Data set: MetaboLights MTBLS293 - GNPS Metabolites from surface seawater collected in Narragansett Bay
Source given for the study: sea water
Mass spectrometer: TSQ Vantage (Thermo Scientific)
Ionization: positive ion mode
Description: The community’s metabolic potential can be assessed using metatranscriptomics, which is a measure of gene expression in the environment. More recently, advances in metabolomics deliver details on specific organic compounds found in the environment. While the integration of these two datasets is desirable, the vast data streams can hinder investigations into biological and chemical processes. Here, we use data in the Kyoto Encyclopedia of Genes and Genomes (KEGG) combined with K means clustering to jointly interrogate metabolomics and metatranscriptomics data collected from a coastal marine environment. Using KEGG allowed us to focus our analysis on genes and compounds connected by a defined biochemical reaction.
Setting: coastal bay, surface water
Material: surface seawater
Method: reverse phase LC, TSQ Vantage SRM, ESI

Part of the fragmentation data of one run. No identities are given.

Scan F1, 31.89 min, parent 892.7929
mz,intensity
505.3718,2
577.7037,5
581.2931,5
590.1941,5
593.7778,5
595.6720,9
601.4879,5
605.8755,5
615.9432,3
619.3624,3
688.9442,4
713.3215,14
773.4690,28
785.4452,2
787.5925,7
824.6694,9
833.5228,100

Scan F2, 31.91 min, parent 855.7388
mz,intensity
511.1567,8
544.2831,7
550.8981,14
551.6014,5
557.1717,5
559.3539,16
573.4194,13
577.5137,23
582.7833,12
599.5153,100
651.0229,9
719.5714,5
727.0883,6
773.2867,5
773.8960,6
785.5910,7
802.4512,6
837.8174,8

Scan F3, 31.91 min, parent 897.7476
mz,intensity
319.0699,23
321.3649,18
577.3974,4
599.3938,6
599.9133,4
601.2609,3
601.7762,3
613.4083,33
614.3575,7
615.4531,37
616.6479,4
640.5968,8
641.4725,100
642.4497,14
654.7184,3
762.2258,3
770.4764,3
879.8190,3

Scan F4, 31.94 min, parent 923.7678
mz,intensity
319.3031,26
321.0722,16
555.2348,5
583.6699,2
613.4158,14
625.4540,3
627.0009,4
628.4768,4
639.5656,69
640.6245,14
641.4789,100
642.4068,7
643.2828,2
656.3321,2
667.5989,3
721.2625,3
781.5658,2
785.2001,2
788.7509,4
796.7977,2
806.0807,4
856.5537,5
863.5471,2
864.7173,10
895.8536,2
907.3898,2

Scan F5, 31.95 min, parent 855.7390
mz,intensity
529.5685,8
551.4583,13
552.4885,6
555.8583,3
558.6996,9
573.2214,15
573.8993,5
574.5669,10
577.1977,11
577.7393,7
578.7255,4
587.1207,3
599.3970,100
600.4705,20
617.1545,4
637.7428,7
720.0614,4
720.9366,13
730.6345,3
739.1608,9
788.3170,8
810.7441,4
821.1748,5
828.3834,5
839.3176,5

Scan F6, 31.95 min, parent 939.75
mz,intensity
291.3323,15
609.3606,26
627.2480,8
639.4327,17
640.4196,32
641.4581,65
642.4704,100
653.7009,8
654.5875,76
655.4828,43
656.7882,40
666.1236,10
681.6875,20
718.7620,43
745.8050,18
780.4546,16
802.8395,24
819.2018,23
867.5374,9
871.1013,26
879.3884,19
895.0397,9
907.0907,18
925.6819,12

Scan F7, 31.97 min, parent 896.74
mz,intensity
319.1838,46
599.3852,4
603.3277,3
612.5850,3
613.3964,74
624.4930,3
639.4735,100
675.8497,3
780.7224,8
812.3480,5
827.7495,4
836.3500,11
838.1168,2

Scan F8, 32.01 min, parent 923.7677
mz,intensity
286.1648,4
319.0462,18
320.3015,6
322.2862,4
603.2651,10
620.2762,3
623.6512,6
625.2556,8
626.5526,7
628.5742,6
631.6976,5
639.3364,3
640.0928,62
640.7217,30
641.4638,47
642.3974,100
643.8306,15
656.6959,3
667.8286,5
758.1584,4
788.8049,8
805.6226,5
813.7056,3
856.5070,8
857.5367,16
879.9233,7
893.5429,5
896.3375,5

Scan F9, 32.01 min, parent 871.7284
mz,intensity
319.1487,3
320.1220,5
321.1945,28
446.9247,4
467.2344,4
500.2830,3
551.6125,4
573.3934,7
589.8596,7
593.2044,2
594.5349,7
614.6838,24
615.5140,100
616.5364,6
638.3669,2
668.5793,5
698.7555,3
726.1962,4
735.6710,9
741.6440,3
752.5128,4
756.9117,3
762.4802,3
766.5756,3
790.3458,5
796.3425,2
812.5381,2
855.9095,2

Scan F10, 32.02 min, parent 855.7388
mz,intensity
487.1356,6
503.7013,5
551.4229,20
552.0668,8
555.5490,14
560.2817,4
573.2668,22
575.4144,25
578.4315,30
599.4868,91
600.4979,100
601.4946,62
628.3921,13
648.5931,16
671.6426,33
672.4544,8
676.6225,6
713.3947,24
720.9740,24
723.8834,15
768.4500,6
797.4998,11
799.6318,14
823.4890,8
825.4528,23

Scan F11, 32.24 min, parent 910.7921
mz,intensity
617.8334,34
836.7147,100

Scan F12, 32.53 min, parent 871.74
mz,intensity
509.5438,38
614.8184,100
615.6141,37
840.9440,54

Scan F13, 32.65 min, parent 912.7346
mz,intensity
615.5834,13
626.6907,37
655.9158,100

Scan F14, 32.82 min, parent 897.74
mz,intensity
639.8595,14
641.4167,5
888.5862,100
